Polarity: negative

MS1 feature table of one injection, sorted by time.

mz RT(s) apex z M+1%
911.713 1054 2.7e1 - -
1255.899 1054 2.6e1 - -
895.674 1054 1.7e1 - -
909.724 1055 5.8e1 - -
1132.857 1055 4.1e1 - -
1053.691 1055 1.5e1 - -
655.506 1055 3.3e1 - -
1001.799 1055 2.5e1 - -
214.838 1056 5.5e1 - -
123.906 1056 3.8e1 - -
212.839 1056 3.7e1 - -
1225.916 1056 3.5e1 - -
1295.944 1056 3.2e1 - -
480.333 1056 1.8e1 - -
1265.901 1056 1.6e1 - -
485.291 1056 5.7e1 - -
130.933 1056 4.4e1 - -
1055.760 1056 3.6e1 - -
294.802 1056 3.4e1 - -
325.185 1056 3.3e1 - -
221.866 1056 2.7e1 - -
207.871 1056 2.7e1 - -
1054.740 1057 4.7e1 - -
705.465 1057 3.4e1 - -
1191.869 1057 2.3e1 - -
1117.855 1057 5.4e1 - -
1130.844 1057 3.7e1 - -
925.219 1057 2.5e1 - -
768.419 1057 2.3e1 - -
1156.852 1057 2.1e1 - -
1093.814 1058 4.7e1 - -
437.346 1058 4.6e1 - -
125.904 1058 4.0e1 - -
1123.869 1058 3.5e1 - -
1115.806 1058 3.1e1 - -
945.673 1058 2.1e1 - -
1310.933 1058 1.5e1 - -
983.787 1058 4.4e1 - -
995.779 1058 3.7e1 - -
1062.795 1058 3.0e1 - -
791.598 1058 2.2e1 - -
792.557 1058 1.5e1 - -
713.514 1059 5.8e1 1 55
1131.847 1059 5.3e1 - -
692.484 1059 4.5e1 - -
1056.755 1059 3.1e1 - -
874.669 1059 2.7e1 - -
962.773 1059 2.5e1 - -
1247.918 1059 2.3e1 - -
1063.793 1059 5.7e1 - -
998.801 1059 3.8e1 - -
711.510 1059 3.8e1 - -
1057.759 1059 3.4e1 1 56
132.930 1059 2.6e1 - -
769.429 1060 5.8e1 1 67
672.512 1060 4.9e1 - -
1115.844 1060 4.1e1 - -
1212.899 1060 4.1e1 - -
785.435 1060 3.5e1 - -
994.787 1060 5.2e1 - -
911.735 1060 4.2e1 - -
1144.853 1060 3.2e1 - -
1197.907 1061 5.2e1 - -
1118.848 1061 4.6e1 - -
199.853 1061 3.8e1 - -
1080.757 1061 3.5e1 - -
1128.842 1061 3.5e1 - -
1113.845 1061 2.8e1 - -
1209.874 1061 4.4e1 1 83
1239.887 1061 3.7e1 - -
807.607 1061 3.6e1 - -
574.430 1061 3.1e1 - -
1175.879 1061 3.1e1 - -
1283.944 1061 2.9e1 - -
1019.763 1061 2.4e1 - -
1206.847 1061 2.0e1 - -
918.674 1062 5.7e1 - -
859.603 1062 5.7e1 - -
437.344 1062 5.7e1 - -
781.615 1062 4.3e1 - -
1143.854 1062 4.0e1 - -
931.698 1062 3.6e1 - -
705.466 1062 3.2e1 - -
395.268 1062 3.0e1 - -
991.709 1062 2.5e1 - -
984.763 1062 2.3e1 - -
1161.881 1062 5.1e1 - -
964.777 1062 4.5e1 - -
986.788 1062 3.6e1 - -
1223.892 1062 3.2e1 - -
1177.856 1062 2.5e1 - -
1211.900 1063 5.4e1 - -
485.288 1063 5.1e1 - -
1157.833 1063 4.7e1 - -
1038.727 1063 2.5e1 - -
1339.981 1063 2.2e1 - -
200.858 1063 5.0e1 - -
134.899 1063 3.7e1 - -
1353.997 1063 2.6e1 - -
1199.962 1063 2.0e1 - -
784.450 1063 1.5e1 - -
1162.891 1064 4.8e1 1 98
1066.725 1064 4.4e1 - -
1050.765 1064 3.7e1 - -
125.931 1064 3.2e1 - -
900.663 1064 3.0e1 - -
1352.013 1064 2.7e1 - -
1213.897 1064 2.6e1 - -
160.917 1064 2.5e1 - -
1011.792 1064 4.3e1 - -
486.290 1064 2.4e1 - -
655.493 1065 5.4e1 - -
1143.833 1065 4.7e1 - -
1064.784 1065 4.5e1 - -
1198.943 1065 4.1e1 - -
1132.842 1065 3.5e1 - -
782.627 1065 2.3e1 - -
985.799 1065 5.7e1 - -
806.617 1065 5.7e1 - -
629.454 1065 5.5e1 - -
627.447 1065 4.9e1 - -
787.451 1065 4.7e1 - -
814.403 1065 4.4e1 - -
1210.880 1065 4.1e1 - -
899.675 1065 3.7e1 - -
199.855 1065 3.7e1 - -
1281.953 1065 3.6e1 - -
1100.829 1065 3.5e1 - -
924.709 1065 3.0e1 - -
707.475 1065 2.8e1 - -
1269.929 1065 2.5e1 - -
1190.867 1065 2.4e1 - -
1043.758 1065 2.2e1 - -
136.898 1065 1.7e1 - -
943.752 1065 1.6e1 - -
968.792 1066 5.2e1 - -
1104.860 1066 5.0e1 - -
467.340 1066 4.1e1 - -
1050.787 1066 3.6e1 - -
1297.938 1066 3.0e1 - -
1175.868 1066 2.9e1 - -
1166.829 1066 2.1e1 - -
889.671 1067 5.7e1 - -
997.794 1067 5.0e1 - -
144.927 1067 3.9e1 - -
861.595 1067 3.4e1 - -
977.763 1067 3.0e1 - -
1173.843 1067 2.9e1 - -
872.662 1067 5.5e1 - -
1212.912 1067 3.6e1 - -
1223.864 1067 3.4e1 - -
799.597 1067 3.2e1 - -
635.433 1067 2.7e1 - -
1157.849 1068 4.7e1 - -
1079.750 1068 4.0e1 - -
925.231 1068 3.0e1 - -
408.783 1071 4.6e1 - -
289.798 1073 5.7e1 - -
515.687 1073 4.6e1 - -
135.904 1073 3.0e1 - -
414.756 1074 4.8e1 - -
124.895 1074 3.3e1 - -
643.629 1074 3.0e1 - -
560.683 1074 5.0e1 - -
123.904 1074 3.6e1 - -
153.902 1074 3.5e1 - -
459.748 1074 3.2e1 - -
104.929 1074 3.1e1 - -
603.682 1074 3.1e1 - -
689.602 1075 5.5e1 - -
533.714 1075 4.7e1 - -
775.572 1075 2.9e1 - -
478.724 1075 2.2e1 - -
685.631 1075 4.6e1 - -
182.897 1075 4.2e1 - -
843.537 1075 3.8e1 - -
391.786 1076 5.3e1 - -
562.684 1076 4.3e1 - -
326.832 1076 3.5e1 - -
639.660 1076 3.3e1 - -
130.892 1076 3.2e1 - -
219.879 1076 3.1e1 - -
534.712 1076 3.0e1 - -
878.540 1076 2.3e1 - -
259.873 1076 2.2e1 - -
270.866 1076 1.9e1 - -
657.636 1076 2.6e1 - -
443.758 1076 2.6e1 - -
638.646 1077 5.4e1 - -
800.570 1077 5.4e1 - -
788.568 1077 5.2e1 - -
335.794 1077 4.1e1 - -
498.715 1077 3.4e1 - -
455.777 1077 3.3e1 - -
756.576 1077 3.2e1 - -
717.636 1077 3.1e1 - -
860.508 1077 3.1e1 - -
495.722 1077 2.2e1 - -
331.806 1077 2.1e1 - -
1032.417 1077 1.5e1 - -
467.769 1077 4.1e1 - -
833.558 1077 3.9e1 - -
129.886 1077 3.9e1 - -
305.866 1077 3.1e1 - -
714.617 1078 5.7e1 - -
613.688 1078 5.5e1 - -
804.549 1078 5.0e1 - -
538.720 1078 3.6e1 - -
786.568 1078 3.1e1 - -
706.615 1078 3.0e1 - -
700.637 1078 3.0e1 - -
162.933 1078 2.9e1 - -
308.859 1078 2.9e1 - -
723.572 1078 2.8e1 - -
792.567 1078 2.7e1 - -
274.862 1078 2.7e1 - -
100.954 1078 1.9e1 - -
759.566 1078 5.8e1 - -
435.724 1078 5.3e1 - -
539.720 1078 5.1e1 - -
482.791 1078 4.0e1 - -
685.651 1078 3.7e1 - -
564.714 1078 2.7e1 - -
509.711 1078 2.3e1 - -
527.729 1078 2.3e1 - -
669.633 1079 4.8e1 - -
375.792 1079 3.4e1 - -
215.866 1079 2.4e1 - -
480.723 1079 5.6e1 - -
379.787 1079 5.5e1 - -
319.809 1079 4.5e1 - -
523.719 1079 4.1e1 - -
492.718 1079 4.1e1 - -
701.621 1079 3.2e1 - -
712.641 1079 2.2e1 - -
609.648 1080 4.5e1 - -
332.799 1080 2.8e1 - -
186.880 1080 2.4e1 - -
601.718 1080 2.0e1 - -
335.860 1080 1.7e1 - -
363.790 1080 3.7e1 - -
297.823 1080 2.5e1 - -
677.638 1080 2.3e1 - -
751.573 1080 2.0e1 - -
142.949 1080 1.2e1 - -
467.778 1081 3.9e1 - -
640.647 1081 3.3e1 - -
116.931 1081 3.0e1 - -
989.441 1081 1.4e1 - -
494.739 1081 3.3e1 - -
717.621 1081 2.5e1 - -
484.778 1081 1.8e1 - -
948.451 1081 1.7e1 - -
596.668 1081 1.7e1 - -
746.583 1082 2.1e1 - -
642.636 1082 5.2e1 - -
130.890 1082 2.7e1 - -
188.937 1082 2.4e1 - -
260.868 1082 2.3e1 - -
353.855 1082 2.0e1 - -
100.953 1082 1.6e1 - -
335.803 1083 3.2e1 - -
146.887 1083 2.2e1 - -
425.779 1083 1.6e1 - -
586.707 1083 2.2e1 - -
538.714 1084 3.1e1 - -
713.588 1084 2.3e1 - -
800.568 1084 1.9e1 - -
350.789 1084 1.5e1 - -
105.937 1084 1.4e1 - -
347.803 1084 2.0e1 - -
688.644 1084 1.6e1 - -
712.627 1084 1.5e1 - -
162.892 1084 1.5e1 - -
512.725 1085 2.2e1 - -
454.783 1085 2.2e1 - -
348.804 1085 1.8e1 - -
470.775 1085 1.5e1 - -
660.715 1085 1.0e1 - -
424.791 1085 5.2e1 - -
137.010 1085 4.9e1 - -
759.587 1085 3.6e1 - -
609.660 1085 3.4e1 - -
794.543 1085 1.5e1 - -
509.731 1085 1.3e1 - -
508.721 1086 2.4e1 - -
455.776 1086 2.3e1 - -
346.789 1086 2.1e1 - -
338.860 1086 1.6e1 - -
150.917 1086 1.4e1 - -
816.550 1086 1.4e1 - -
677.605 1086 1.4e1 - -
115.920 1086 1.2e1 - -
542.725 1086 1.8e1 - -
379.781 1087 4.8e1 - -
716.644 1087 4.4e1 - -
743.568 1087 1.1e1 - -
492.720 1087 2.2e1 - -
682.649 1087 7.2e0 - -
180.906 1088 1.5e1 - -
558.707 1088 1.0e1 - -
219.875 1088 1.8e1 - -
668.627 1088 9.1e0 - -
657.606 1088 9.1e0 - -
935.495 1088 7.1e0 - -
701.632 1089 1.0e1 - -
352.857 1089 5.1e1 - -
424.783 1089 4.4e1 - -
727.578 1089 1.2e1 - -
454.776 1089 1.0e1 - -
364.803 1090 3.8e1 - -
261.870 1090 1.9e1 - -
609.650 1090 1.4e1 - -
380.797 1090 1.2e1 - -
411.751 1090 8.6e0 - -
183.013 1090 1.9e1 - -
593.647 1090 1.2e1 - -
498.787 1090 1.1e1 - -
171.874 1090 1.1e1 - -
626.658 1091 1.8e1 - -
391.781 1091 1.7e1 - -
481.737 1091 9.1e0 - -
190.872 1092 1.6e1 - -
215.864 1092 1.3e1 - -
601.707 1092 1.3e1 - -
105.940 1092 1.2e1 - -
480.718 1092 2.2e1 - -
568.692 1092 1.7e1 - -
422.786 1092 1.7e1 - -
145.879 1092 1.3e1 - -
527.698 1092 1.0e1 - -
456.761 1092 1.0e1 - -
174.882 1093 3.7e1 - -
581.628 1093 9.1e0 - -
843.509 1093 8.9e0 - -
542.698 1093 8.5e0 - -
343.801 1093 7.1e0 - -
152.901 1093 2.8e1 - -
625.660 1093 1.6e1 - -
435.712 1093 1.6e1 - -
100.933 1093 1.5e1 - -
177.873 1093 6.1e0 - -
252.829 1093 5.1e0 - -
452.787 1094 1.4e1 - -
375.801 1094 1.2e1 - -
226.854 1094 6.1e0 - -
118.990 1094 5.1e0 - -
128.931 1094 5.1e0 - -
152.896 1094 3.8e1 - -
420.787 1094 2.8e1 - -
129.886 1094 1.5e1 - -
147.944 1094 5.2e0 - -
352.854 1095 3.7e1 - -
144.947 1095 1.1e1 - -
115.922 1095 5.1e0 - -
290.806 1095 1.9e1 - -
150.919 1095 1.5e1 - -
377.803 1095 8.1e0 - -
306.861 1095 7.1e0 - -
114.951 1095 4.1e0 - -
334.787 1096 2.9e1 - -
387.807 1096 7.1e0 - -
686.623 1096 7.1e0 - -
523.715 1097 1.4e1 - -
656.712 1097 9.1e0 - -
174.956 1097 8.9e0 - -
362.789 1097 1.8e1 - -
178.975 1097 9.1e0 - -
669.645 1097 7.1e0 - -
175.879 1097 6.9e0 - -
156.902 1097 6.1e0 - -
678.641 1097 5.1e0 - -
103.924 1098 2.1e1 - -
219.867 1098 1.3e1 - -
234.908 1098 1.0e1 - -
171.874 1098 9.7e0 - -
677.615 1098 7.1e0 - -
614.676 1098 5.1e0 - -
300.892 1098 5.1e0 - -
529.679 1098 3.0e0 - -
173.874 1098 5.3e1 - -
105.935 1098 1.3e1 - -
162.981 1098 8.1e0 - -
195.908 1098 5.1e0 - -
162.899 1099 1.5e1 - -
336.801 1099 1.4e1 - -
761.616 1099 7.8e0 - -
351.779 1099 5.5e0 - -
352.862 1099 3.8e1 - -
568.715 1099 1.1e1 - -
159.895 1099 1.1e1 - -
388.802 1099 1.0e1 - -
160.898 1099 9.1e0 - -
412.765 1099 8.1e0 - -
183.019 1100 1.5e1 - -
333.796 1100 6.1e0 - -
161.866 1100 6.1e0 - -
178.982 1100 1.1e1 - -
626.648 1100 6.1e0 - -
130.891 1101 1.3e1 - -
